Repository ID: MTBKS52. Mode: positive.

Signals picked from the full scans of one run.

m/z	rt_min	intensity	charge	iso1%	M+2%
102.132	9.84	4.1e0	-	-	-
154.993	9.85	1.5e1	-	-	-
129.951	9.85	6.1e0	-	-	-
111.981	9.86	1.8e1	-	-	-
143.962	9.88	1.8e1	-	-	-
304.910	9.88	2.0e0	-	-	-
125.972	9.89	1.0e1	-	-	-
138.986	9.89	4.5e0	-	-	-
113.019	9.89	1.0e1	-	-	-
101.072	9.90	8.1e0	-	-	-
143.967	9.91	1.4e1	-	-	-
415.210	9.92	1.8e1	-	-	-
171.141	9.92	5.1e0	-	-	-
165.985	9.93	7.1e0	-	-	-
109.020	9.93	5.1e0	-	-	-
102.014	9.94	4.9e0	-	-	-
146.988	9.94	4.1e0	-	-	-
184.991	9.95	1.5e1	-	-	-
112.961	9.95	1.5e1	-	-	-
113.024	9.95	8.1e0	-	-	-
137.975	9.95	6.1e0	-	-	-
169.979	9.96	1.4e1	-	-	-
461.262	9.96	5.1e0	-	-	-
171.997	9.97	1.1e1	-	-	-
154.996	9.99	1.7e1	-	-	-
140.994	9.99	9.1e0	-	-	-
115.967	10.02	2.1e1	-	-	-
111.520	10.03	1.7e1	-	-	-
158.002	10.03	1.3e1	-	-	-
112.959	10.03	1.2e1	-	-	-
111.985	10.04	2.0e1	-	-	-
187.968	10.04	5.1e0	-	-	-
110.521	10.04	5.1e0	-	-	-
129.964	10.04	3.2e0	-	-	-
145.954	10.05	1.1e1	-	-	-
183.087	10.05	8.1e0	-	-	-
102.029	10.05	8.1e0	-	-	-
103.953	10.06	2.0e0	-	-	-
111.523	10.07	1.5e1	-	-	-
241.890	10.09	2.2e1	-	-	-
446.263	10.09	7.1e0	-	-	-
101.508	10.09	5.4e0	-	-	-
286.909	10.09	3.0e0	-	-	-
111.128	10.10	5.1e0	-	-	-
113.965	10.11	3.9e1	-	-	-
159.968	10.11	1.5e1	-	-	-
124.962	10.11	3.0e0	-	-	-
137.973	10.11	7.1e0	-	-	-
297.266	10.11	4.1e0	-	-	-
110.020	10.12	3.3e1	-	-	-
115.971	10.12	2.2e1	-	-	-
346.302	10.12	2.0e1	-	-	-
242.897	10.13	6.1e0	-	-	-
269.185	10.14	5.1e0	-	-	-
262.237	10.14	3.0e0	-	-	-
133.086	10.15	2.0e0	-	-	-
335.266	10.16	2.7e1	-	-	-
366.152	10.16	2.6e1	-	-	-
130.009	10.16	6.1e0	-	-	-
113.518	10.16	3.0e0	-	-	-
127.982	10.16	2.0e0	-	-	-
367.156	10.17	3.9e1	-	-	-
368.149	10.17	2.2e1	-	-	-
143.966	10.17	1.6e1	-	-	-
705.341	10.17	1.5e1	-	-	-
360.327	10.17	1.4e1	-	-	-
172.000	10.17	9.1e0	-	-	-
140.950	10.17	6.4e0	-	-	-
361.312	10.17	4.0e0	-	-	-
700.359	10.18	1.9e1	-	-	-
406.187	10.18	8.1e0	-	-	-
117.968	10.18	7.1e0	-	-	-
102.017	10.19	7.1e0	-	-	-
100.012	10.19	6.1e0	-	-	-
285.121	10.19	6.1e0	-	-	-
309.203	10.20	5.1e0	-	-	-
660.371	10.21	1.5e1	-	-	-
160.995	10.21	3.0e0	-	-	-
275.900	10.22	3.0e0	-	-	-
695.422	10.22	2.0e1	-	-	-
700.378	10.23	1.8e1	-	-	-
365.648	10.24	8.1e0	-	-	-
145.981	10.24	3.0e0	-	-	-
101.509	10.25	1.1e1	-	-	-
273.180	10.25	4.1e0	-	-	-
113.018	10.26	1.0e1	-	-	-
573.253	10.26	7.1e0	-	-	-
109.100	10.26	3.0e0	-	-	-
117.935	10.26	3.0e0	-	-	-
111.981	10.27	1.7e1	-	-	-
112.522	10.27	1.4e1	-	-	-
171.997	10.27	1.2e1	-	-	-
110.519	10.27	8.1e0	-	-	-
114.980	10.27	5.1e0	-	-	-
476.284	10.27	3.9e1	-	-	-
261.230	10.28	2.2e1	-	-	-
367.648	10.28	1.2e1	-	-	-
139.991	10.30	2.7e1	-	-	-
109.025	10.30	3.0e0	-	-	-
135.117	10.31	8.1e0	-	-	-
191.182	10.31	7.1e0	-	-	-
172.968	10.31	2.0e0	-	-	-
497.325	10.32	3.4e1	-	-	-
101.073	10.32	7.1e0	-	-	-
114.015	10.32	4.1e0	-	-	-
128.050	10.32	2.0e0	-	-	-
367.155	10.33	3.0e1	-	-	-
406.195	10.33	5.1e0	-	-	-
130.971	10.33	3.7e1	-	-	-
337.238	10.33	1.3e1	-	-	-
100.015	10.33	8.1e0	-	-	-
346.301	10.35	1.8e1	-	-	-
404.358	10.35	7.1e0	-	-	-
260.885	10.35	6.1e0	-	-	-
129.956	10.35	4.1e0	-	-	-
117.962	10.36	1.0e1	-	-	-
101.006	10.36	3.0e0	-	-	-
115.969	10.37	1.6e1	-	-	-
112.518	10.37	1.2e1	-	-	-
128.955	10.38	3.8e1	-	-	-
102.031	10.38	8.1e0	-	-	-
140.996	10.39	1.3e1	-	-	-
360.317	10.40	9.1e0	-	-	-
143.039	10.40	4.1e0	-	-	-
158.004	10.41	1.6e1	-	-	-
135.116	10.41	7.1e0	-	-	-
521.273	10.41	6.1e0	-	-	-
261.227	10.43	2.4e1	-	-	-
366.664	10.43	1.2e1	-	-	-
335.268	10.44	3.4e1	-	-	-
111.521	10.44	1.8e1	-	-	-
241.889	10.44	1.7e1	-	-	-
569.253	10.44	1.5e1	-	-	-
101.073	10.44	1.0e1	-	-	-
701.374	10.44	1.6e1	-	-	-
705.841	10.44	1.3e1	-	-	-
270.193	10.44	2.0e0	-	-	-
184.990	10.45	2.0e1	-	-	-
111.986	10.45	1.4e1	-	-	-
165.989	10.45	7.1e0	-	-	-
830.213	10.45	6.1e0	-	-	-
154.990	10.46	2.0e1	-	-	-
100.017	10.46	9.1e0	-	-	-
391.284	10.46	4.2e0	-	-	-
186.958	10.47	3.1e1	-	-	-
139.993	10.47	2.3e1	-	-	-
117.967	10.47	1.0e1	-	-	-
704.861	10.47	7.0e0	-	-	-
114.972	10.47	5.1e0	-	-	-
171.141	10.47	3.0e0	-	-	-
143.959	10.48	1.7e1	-	-	-
112.518	10.49	1.2e1	-	-	-
285.130	10.50	9.1e0	-	-	-
147.970	10.50	7.1e0	-	-	-
201.004	10.50	5.1e0	-	-	-
112.521	10.51	1.5e1	-	-	-
569.229	10.51	7.1e0	-	-	-
520.287	10.52	1.7e1	-	-	-
112.963	10.53	1.4e1	-	-	-
365.658	10.53	4.1e0	-	-	-
146.977	10.53	2.0e0	-	-	-
111.524	10.54	1.9e1	-	-	-
103.963	10.54	3.0e0	-	-	-
117.970	10.54	9.1e0	-	-	-
137.998	10.55	8.1e0	-	-	-
172.001	10.56	6.1e0	-	-	-
153.012	10.56	3.0e0	-	-	-
153.000	10.57	4.1e0	-	-	-
354.286	10.58	2.1e1	-	-	-
701.341	10.58	9.1e0	-	-	-
149.954	10.58	3.0e0	-	-	-
139.990	10.59	2.7e1	-	-	-
145.960	10.59	1.3e1	-	-	-
262.226	10.60	9.1e0	-	-	-
109.517	10.60	3.0e0	-	-	-
113.017	10.61	1.1e1	-	-	-
130.009	10.61	7.1e0	-	-	-
137.963	10.61	5.1e0	-	-	-
285.109	10.62	6.1e0	-	-	-
130.969	10.63	3.6e1	-	-	-
114.976	10.64	1.1e1	-	-	-
201.011	10.65	5.1e0	-	-	-
111.521	10.65	2.7e1	-	-	-
159.974	10.65	1.1e1	-	-	-
101.012	10.65	5.1e0	-	-	-
199.168	10.65	3.0e0	-	-	-
147.970	10.66	5.1e0	-	-	-
110.021	10.67	3.6e1	-	-	-
184.993	10.67	2.2e1	-	-	-
115.966	10.67	2.0e1	-	-	-
108.971	10.67	4.1e0	-	-	-
158.007	10.68	2.1e1	-	-	-
102.133	10.68	5.1e0	-	-	-
101.076	10.70	6.1e0	-	-	-
102.095	10.70	5.1e0	-	-	-
102.032	10.71	8.1e0	-	-	-
244.904	10.71	3.3e0	-	-	-
141.002	10.71	1.3e1	-	-	-
110.521	10.71	8.1e0	-	-	-
101.505	10.71	5.1e0	-	-	-
701.378	10.71	4.1e0	-	-	-
112.519	10.73	1.4e1	-	-	-
243.217	10.74	9.6e0	-	-	-
114.976	10.74	8.1e0	-	-	-
184.988	10.75	1.6e1	-	-	-
137.971	10.75	5.1e0	-	-	-
144.984	10.76	9.5e0	-	-	-
108.965	10.76	3.0e0	-	-	-
699.376	10.76	2.0e1	-	-	-
208.958	10.76	3.0e0	-	-	-
140.994	10.77	1.6e1	-	-	-
110.525	10.77	6.1e0	-	-	-
113.018	10.78	1.6e1	-	-	-
303.896	10.79	8.1e0	-	-	-
109.520	10.79	2.0e0	-	-	-
731.302	10.80	2.2e1	-	-	-
699.355	10.81	2.3e1	-	-	-
155.000	10.82	2.3e1	-	-	-
115.968	10.82	1.9e1	-	-	-
171.995	10.82	9.1e0	-	-	-
101.509	10.82	9.1e0	-	-	-
100.010	10.82	8.1e0	-	-	-
186.962	10.83	3.7e1	-	-	-
140.959	10.83	6.5e0	-	-	-
306.908	10.83	5.5e0	-	-	-
102.122	10.83	4.1e0	-	-	-
109.520	10.83	2.0e0	-	-	-
117.961	10.86	1.0e1	-	-	-
114.015	10.86	5.3e0	-	-	-
101.073	10.87	8.1e0	-	-	-
143.965	10.87	1.9e1	-	-	-
595.312	10.87	2.0e0	-	-	-
101.010	10.88	2.0e0	-	-	-
145.936	10.89	1.1e1	-	-	-
518.329	10.90	3.5e1	-	-	-
184.989	10.90	2.5e1	-	-	-
102.135	10.91	3.0e0	-	-	-
111.523	10.92	2.4e1	-	-	-
115.965	10.93	1.7e1	-	-	-
258.890	10.93	8.4e0	-	-	-
469.103	10.93	3.0e0	-	-	-
110.519	10.94	6.1e0	-	-	-
138.989	10.94	5.1e0	-	-	-
139.993	10.95	3.3e1	-	-	-
130.970	10.95	3.3e1	-	-	-
158.007	10.95	1.3e1	-	-	-
140.964	10.95	8.1e0	-	-	-
186.965	10.96	3.8e1	-	-	-
494.340	10.97	3.0e0	-	-	-
101.964	10.97	2.0e0	-	-	-
102.130	10.98	4.1e0	-	-	-
223.990	10.98	6.1e0	-	-	-
159.967	10.99	1.3e1	-	-	-
110.523	10.99	6.4e0	-	-	-
488.252	11.00	7.1e0	-	-	-
306.912	11.00	3.0e0	-	-	-
174.954	11.01	2.0e0	-	-	-
505.264	11.02	2.2e1	-	-	-
158.003	11.02	1.0e1	-	-	-
354.287	11.02	3.0e0	-	-	-
113.019	11.03	1.5e1	-	-	-
129.042	11.03	5.1e0	-	-	-
467.126	11.03	4.1e0	-	-	-
241.893	11.04	1.9e1	-	-	-
143.960	11.04	1.9e1	-	-	-
125.975	11.04	5.1e0	-	-	-
236.938	11.05	4.1e0	-	-	-
101.509	11.06	7.8e0	-	-	-
131.968	11.06	2.0e0	-	-	-
430.894	11.07	2.0e0	-	-	-
110.021	11.08	3.3e1	-	-	-
112.960	11.08	1.5e1	-	-	-
113.022	11.08	1.3e1	-	-	-
200.999	11.08	5.1e0	-	-	-
696.426	11.08	3.0e0	-	-	-
102.514	11.08	2.0e0	-	-	-
112.518	11.09	2.2e1	-	-	-
223.995	11.09	7.1e0	-	-	-
102.132	11.09	5.1e0	-	-	-
111.832	11.09	4.1e0	-	-	-
182.190	11.09	3.0e0	-	-	-
117.959	11.09	9.1e0	-	-	-
153.981	11.10	7.1e0	-	-	-
166.987	11.10	3.0e0	-	-	-
313.910	11.10	3.0e0	-	-	-
143.965	11.11	2.2e1	-	-	-
146.984	11.11	3.0e0	-	-	-
368.152	11.11	3.0e0	-	-	-
632.212	11.12	1.7e1	-	-	-
111.984	11.12	1.5e1	-	-	-
112.957	11.12	4.1e0	-	-	-
127.968	11.12	3.0e0	-	-	-
635.216	11.13	2.9e1	-	-	-
633.205	11.13	2.2e1	-	-	-
142.990	11.14	9.9e0	-	-	-
275.882	11.14	3.0e0	-	-	-
114.017	11.15	5.1e0	-	-	-
331.145	11.15	3.0e0	-	-	-
169.978	11.15	6.1e0	-	-	-
108.973	11.15	3.0e0	-	-	-
334.257	11.16	1.6e1	-	-	-
101.010	11.16	6.1e0	-	-	-
582.295	11.16	3.0e0	-	-	-
228.213	11.16	3.0e0	-	-	-
102.097	11.17	2.0e0	-	-	-
128.954	11.18	2.8e1	-	-	-
169.982	11.18	1.5e1	-	-	-
153.976	11.18	6.1e0	-	-	-
172.003	11.18	6.1e0	-	-	-
143.968	11.20	2.3e1	-	-	-
241.892	11.20	1.8e1	-	-	-
334.246	11.20	1.4e1	-	-	-
100.016	11.20	7.1e0	-	-	-
537.309	11.20	2.0e1	-	-	-
632.210	11.20	1.7e1	-	-	-
154.990	11.20	1.7e1	-	-	-
307.210	11.20	3.0e0	-	-	-
635.208	11.21	2.2e1	-	-	-
112.523	11.21	1.4e1	-	-	-
100.010	11.21	7.1e0	-	-	-
157.001	11.22	7.4e0	-	-	-
140.949	11.22	3.0e0	-	-	-
487.270	11.23	2.1e1	-	-	-
521.719	11.23	4.1e0	-	-	-
149.967	11.23	3.0e0	-	-	-
337.279	11.24	1.6e1	-	-	-
142.968	11.24	5.1e0	-	-	-
163.993	11.24	4.1e0	-	-	-
102.013	11.25	4.1e0	-	-	-
112.202	11.25	2.0e0	-	-	-
159.965	11.26	1.1e1	-	-	-
130.972	11.26	2.3e1	-	-	-
241.888	11.26	1.8e1	-	-	-
115.968	11.27	2.3e1	-	-	-
102.129	11.27	3.0e0	-	-	-
208.948	11.27	3.0e0	-	-	-
184.991	11.28	2.3e1	-	-	-
100.014	11.28	9.1e0	-	-	-
116.977	11.28	5.1e0	-	-	-
697.432	11.28	5.1e0	-	-	-
112.516	11.29	1.5e1	-	-	-
223.992	11.29	1.0e1	-	-	-
129.948	11.29	2.0e0	-	-	-
293.879	11.30	3.0e0	-	-	-
143.960	11.31	2.1e1	-	-	-
109.027	11.31	5.1e0	-	-	-
158.026	11.31	5.1e0	-	-	-
114.013	11.31	3.0e0	-	-	-
143.966	11.31	2.3e1	-	-	-
580.306	11.31	1.5e1	-	-	-
256.902	11.31	3.0e0	-	-	-
334.254	11.32	1.5e1	-	-	-
141.002	11.32	1.4e1	-	-	-
158.011	11.33	8.5e0	-	-	-
620.284	11.33	4.1e0	-	-	-
355.288	11.33	3.0e0	-	-	-
471.246	11.34	7.1e0	-	-	-
114.975	11.34	6.1e0	-	-	-
139.992	11.35	3.5e1	-	-	-
288.636	11.35	7.1e0	-	-	-
498.324	11.35	6.1e0	-	-	-
110.518	11.36	7.1e0	-	-	-
182.985	11.37	1.9e1	-	-	-
489.287	11.37	8.0e0	-	-	-
108.959	11.37	4.1e0	-	-	-
597.348	11.37	3.0e0	-	-	-
111.981	11.37	1.1e1	-	-	-
270.909	11.37	4.1e0	-	-	-
101.072	11.38	9.0e0	-	-	-
126.968	11.39	4.1e0	-	-	-
609.194	11.39	3.0e0	-	-	-
243.204	11.39	3.0e0	-	-	-
169.991	11.40	6.1e0	-	-	-
508.285	11.40	4.4e0	-	-	-
380.343	11.40	3.0e0	-	-	-
184.989	11.41	2.3e1	-	-	-
241.884	11.42	2.2e1	-	-	-
452.251	11.42	1.8e1	-	-	-
186.960	11.42	3.3e1	-	-	-
113.017	11.43	2.1e1	-	-	-
653.153	11.43	5.1e0	-	-	-
101.009	11.44	6.1e0	-	-	-
117.960	11.45	8.0e0	-	-	-
102.034	11.45	4.1e0	-	-	-
259.208	11.45	3.0e0	-	-	-
109.516	11.45	2.0e0	-	-	-
112.517	11.46	1.1e1	-	-	-
354.281	11.47	2.9e1	-	-	-
241.892	11.47	1.8e1	-	-	-
130.010	11.47	8.1e0	-	-	-
144.982	11.47	7.3e0	-	-	-
498.309	11.47	4.9e0	-	-	-
185.991	11.47	4.1e0	-	-	-
112.965	11.48	1.0e1	-	-	-
110.521	11.48	6.9e0	-	-	-
140.953	11.48	6.1e0	-	-	-
131.974	11.48	3.0e0	-	-	-
125.967	11.48	3.0e0	-	-	-
289.626	11.48	2.0e0	-	-	-
143.962	11.48	2.6e1	-	-	-
